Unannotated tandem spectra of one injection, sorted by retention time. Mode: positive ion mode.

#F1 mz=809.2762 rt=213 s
| MZ | abundance |
| :--- | :--- |
| 130.068 | 26 |
| 131.069 | 26 |
| 215.136 | 29 |
| 227.110 | 25 |
| 273.134 | 100 |
| 301.130 | 67 |
| 302.133 | 27 |
| 416.155 | 46 |
| 509.146 | 31 |
| 514.160 | 43 |
| 531.180 | 76 |
| 532.184 | 41 |
| 662.225 | 46 |
| 809.275 | 42 |

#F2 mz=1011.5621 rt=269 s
| MZ | abundance |
| :--- | :--- |
| 186.081 | 15 |
| 371.279 | 15 |
| 462.280 | 16 |
| 464.284 | 40 |
| 478.259 | 82 |
| 480.275 | 35 |
| 482.292 | 22 |
| 496.269 | 100 |
| 497.272 | 39 |
| 498.286 | 30 |
| 514.281 | 23 |
| 515.283 | 21 |
| 517.273 | 16 |
| 960.218 | 16 |

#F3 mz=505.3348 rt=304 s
| MZ | abundance |
| :--- | :--- |
| 105.069 | 19 |
| 117.053 | 21 |
| 120.079 | 19 |
| 129.113 | 20 |
| 131.004 | 20 |
| 157.097 | 33 |
| 159.099 | 23 |
| 170.059 | 23 |
| 187.088 | 19 |
| 239.184 | 19 |
| 309.159 | 19 |
| 316.189 | 19 |
| 402.127 | 19 |
| 505.335 | 100 |

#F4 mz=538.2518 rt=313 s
| MZ | abundance |
| :--- | :--- |
| 116.073 | 13 |
| 123.049 | 12 |
| 137.077 | 13 |
| 149.133 | 11 |
| 184.077 | 12 |
| 325.260 | 12 |
| 350.955 | 12 |
| 355.257 | 11 |
| 441.193 | 11 |
| 502.233 | 18 |
| 503.236 | 15 |
| 520.241 | 14 |
| 536.297 | 18 |
| 538.252 | 100 |

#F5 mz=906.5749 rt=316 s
| MZ | abundance |
| :--- | :--- |
| 464.283 | 100 |
| 464.345 | 4 |
| 465.284 | 25 |
| 466.282 | 4 |
| 482.293 | 24 |
| 483.295 | 10 |
| 484.293 | 4 |
| 500.304 | 39 |
| 501.306 | 16 |

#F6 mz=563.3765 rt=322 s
| MZ | abundance |
| :--- | :--- |
| 116.075 | 20 |
| 151.069 | 19 |
| 159.144 | 21 |
| 170.949 | 18 |
| 230.163 | 19 |
| 289.971 | 20 |
| 342.115 | 21 |
| 440.822 | 21 |
| 444.700 | 19 |
| 445.769 | 22 |
| 455.046 | 19 |
| 465.422 | 22 |
| 501.354 | 20 |
| 563.374 | 100 |

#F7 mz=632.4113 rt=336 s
| MZ | abundance |
| :--- | :--- |
| 215.181 | 10 |
| 355.262 | 100 |
| 356.265 | 35 |
| 357.270 | 12 |
| 373.273 | 61 |
| 374.277 | 35 |
| 410.258 | 12 |
| 428.267 | 15 |
| 431.275 | 28 |
| 432.275 | 11 |
| 447.241 | 11 |
| 465.253 | 22 |
| 466.251 | 12 |
| 471.310 | 10 |

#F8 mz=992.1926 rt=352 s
| MZ | abundance |
| :--- | :--- |
| 211.040 | 17 |
| 215.140 | 100 |
| 216.142 | 22 |
| 244.091 | 13 |
| 286.174 | 44 |
| 308.159 | 16 |
| 349.689 | 18 |
| 380.164 | 14 |
| 383.337 | 14 |
| 443.274 | 13 |
| 445.000 | 14 |
| 495.335 | 13 |
| 759.754 | 14 |
| 971.473 | 14 |

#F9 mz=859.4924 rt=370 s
| MZ | abundance |
| :--- | :--- |
| 86.091 | 10 |
| 187.143 | 12 |
| 203.100 | 10 |
| 264.130 | 10 |
| 308.119 | 12 |
| 343.160 | 11 |
| 421.158 | 13 |
| 437.193 | 100 |
| 437.247 | 11 |
| 438.196 | 13 |
| 439.205 | 16 |
| 456.327 | 13 |
| 459.023 | 14 |
| 513.113 | 10 |

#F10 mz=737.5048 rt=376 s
| MZ | abundance |
| :--- | :--- |
| 84.047 | 11 |
| 117.092 | 11 |
| 217.125 | 11 |
| 243.173 | 10 |
| 285.063 | 10 |
| 340.077 | 12 |
| 437.194 | 15 |
| 438.203 | 14 |
| 506.243 | 11 |
| 589.487 | 11 |
| 699.259 | 11 |
| 700.216 | 18 |
| 704.246 | 11 |
| 737.504 | 100 |

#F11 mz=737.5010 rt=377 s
| MZ | abundance |
| :--- | :--- |
| 104.121 | 9 |
| 117.096 | 11 |
| 129.104 | 9 |
| 184.072 | 15 |
| 215.135 | 9 |
| 415.235 | 9 |
| 437.201 | 16 |
| 438.970 | 10 |
| 465.253 | 8 |
| 495.176 | 8 |
| 501.744 | 9 |
| 563.609 | 9 |
| 719.179 | 11 |
| 737.501 | 100 |

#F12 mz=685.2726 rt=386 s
| MZ | abundance |
| :--- | :--- |
| 176.992 | 9 |
| 195.002 | 16 |
| 256.960 | 11 |
| 269.040 | 19 |
| 330.996 | 23 |
| 337.273 | 37 |
| 338.274 | 9 |
| 349.007 | 56 |
| 350.006 | 8 |
| 401.059 | 8 |
| 423.036 | 10 |
| 531.270 | 25 |
| 667.260 | 8 |
| 685.271 | 100 |

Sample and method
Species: Mus musculus
Instrument: maXis
Method: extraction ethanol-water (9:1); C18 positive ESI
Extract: ethanol-water (9:1)
Health: healthy
Sex: female
Genotype: specific pathogen free
Project: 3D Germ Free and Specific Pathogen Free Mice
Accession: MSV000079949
